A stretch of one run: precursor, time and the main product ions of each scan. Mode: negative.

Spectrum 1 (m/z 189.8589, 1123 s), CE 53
strong (>30%): 54.9138 73.0169 91.9759 172.0234

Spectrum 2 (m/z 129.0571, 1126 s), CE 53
strong (>30%): 52.0259 56.3472 59.6251 62.7999 72.1947 74.5006 84.9437 92.8853 107.4260

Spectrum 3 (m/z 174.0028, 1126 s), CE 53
strong (>30%): 61.9883
medium (5-30%): 76.0562 82.2025 89.0250 106.6196 111.6135
weak (<5%): 51.8470

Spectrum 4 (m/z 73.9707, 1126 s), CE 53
strong (>30%): 50.4476 56.5835

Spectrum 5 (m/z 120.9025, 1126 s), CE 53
strong (>30%): 66.1859 68.3421 70.7472 73.6968 91.3119 91.9741 101.5484

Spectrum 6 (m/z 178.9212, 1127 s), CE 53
strong (>30%): 56.1379 57.9756 72.5761 83.5608 110.3352 119.8818 133.5119

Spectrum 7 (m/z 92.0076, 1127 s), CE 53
strong (>30%): 51.4600 52.8871 53.4692 59.4500 68.6525 70.3762 76.9708

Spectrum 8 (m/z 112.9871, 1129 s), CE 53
strong (>30%): 68.9958
medium (5-30%): 68.6390 69.1051 78.5068 89.0594

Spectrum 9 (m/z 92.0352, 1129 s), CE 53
strong (>30%): 92.0354
medium (5-30%): 54.8920 84.8912 88.9004

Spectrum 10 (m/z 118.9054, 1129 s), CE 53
strong (>30%): 51.3007 56.7420 73.1531 77.3309 81.5451 83.7134 89.7561 102.7218 113.5762

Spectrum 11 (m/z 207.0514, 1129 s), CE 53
strong (>30%): 50.1387 65.1183 74.5203 81.8158 103.9466 109.4451 172.2961 189.1666

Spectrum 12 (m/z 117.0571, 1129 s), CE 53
strong (>30%): 81.0250 99.9267 114.8845
medium (5-30%): 51.0490

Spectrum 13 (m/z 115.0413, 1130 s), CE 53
strong (>30%): 52.5914 89.2616

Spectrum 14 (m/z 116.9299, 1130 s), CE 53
strong (>30%): 56.4341 80.1269 99.9272 116.9301

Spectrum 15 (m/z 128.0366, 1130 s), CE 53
strong (>30%): 56.1212 59.1076 60.3798 93.9282 106.0547 108.4616

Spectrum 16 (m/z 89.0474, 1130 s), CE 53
strong (>30%): 71.0140 87.0094
medium (5-30%): 72.9932

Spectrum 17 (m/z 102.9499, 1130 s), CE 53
strong (>30%): 57.0344 59.0137 73.0296

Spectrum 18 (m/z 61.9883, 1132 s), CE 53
strong (>30%): 61.9883

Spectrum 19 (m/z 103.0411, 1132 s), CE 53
strong (>30%): 57.0344 59.0136 63.2326 64.7214 70.1267 75.2307 87.1466 98.5486 99.8060

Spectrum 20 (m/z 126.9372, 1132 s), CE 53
strong (>30%): 82.9464
medium (5-30%): 51.2592 76.1291 82.3280

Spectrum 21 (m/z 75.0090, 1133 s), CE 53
strong (>30%): 75.0090

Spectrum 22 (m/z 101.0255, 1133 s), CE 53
strong (>30%): 62.0375 71.9203 73.0297 85.8836

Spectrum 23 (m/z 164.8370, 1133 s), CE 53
strong (>30%): 65.6720 103.7334 118.3080 148.6268 149.5773

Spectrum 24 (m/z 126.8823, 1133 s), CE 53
strong (>30%): 52.7928 53.2881 57.6079 58.1976 77.0215 82.9464 83.2444 99.7411

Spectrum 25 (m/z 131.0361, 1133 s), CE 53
strong (>30%): 50.4257 51.0597 51.1090 56.5523 60.5629 78.1532 80.6235 85.0668 113.6232 117.5301

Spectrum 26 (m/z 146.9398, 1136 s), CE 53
strong (>30%): 61.9883
medium (5-30%): 91.9753 102.9501
weak (<5%): 98.0218 110.8584

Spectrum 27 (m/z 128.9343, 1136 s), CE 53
strong (>30%): 63.6885 63.8356 65.1897 84.9438 122.9616

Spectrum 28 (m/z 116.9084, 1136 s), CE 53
strong (>30%): 99.9269
medium (5-30%): 51.9914 54.0646

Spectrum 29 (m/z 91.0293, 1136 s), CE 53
strong (>30%): 71.3476 78.1807 78.2607 91.0294

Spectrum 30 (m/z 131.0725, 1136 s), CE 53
strong (>30%): 73.9579 85.0665 86.1218 105.8646

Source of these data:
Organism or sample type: Rattus norvegicus
Instrument: Thermo Q Exactive Orbitrap
Preparation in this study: Serum (100 µL) extracted with cold methanol/acetone/acetonitrile (1:1:1), dried, reconstituted in methanol/acetonitrile; ZIC-HILIC LC-HRMS on Q Exactive Orbitrap, data-dependent MS2, Compound Discoverer.
Study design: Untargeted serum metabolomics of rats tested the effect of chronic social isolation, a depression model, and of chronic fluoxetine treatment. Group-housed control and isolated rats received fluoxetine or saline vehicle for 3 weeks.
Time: 3 weeks treatment
Treatment: vehicle (saline)
Material: serum
Health: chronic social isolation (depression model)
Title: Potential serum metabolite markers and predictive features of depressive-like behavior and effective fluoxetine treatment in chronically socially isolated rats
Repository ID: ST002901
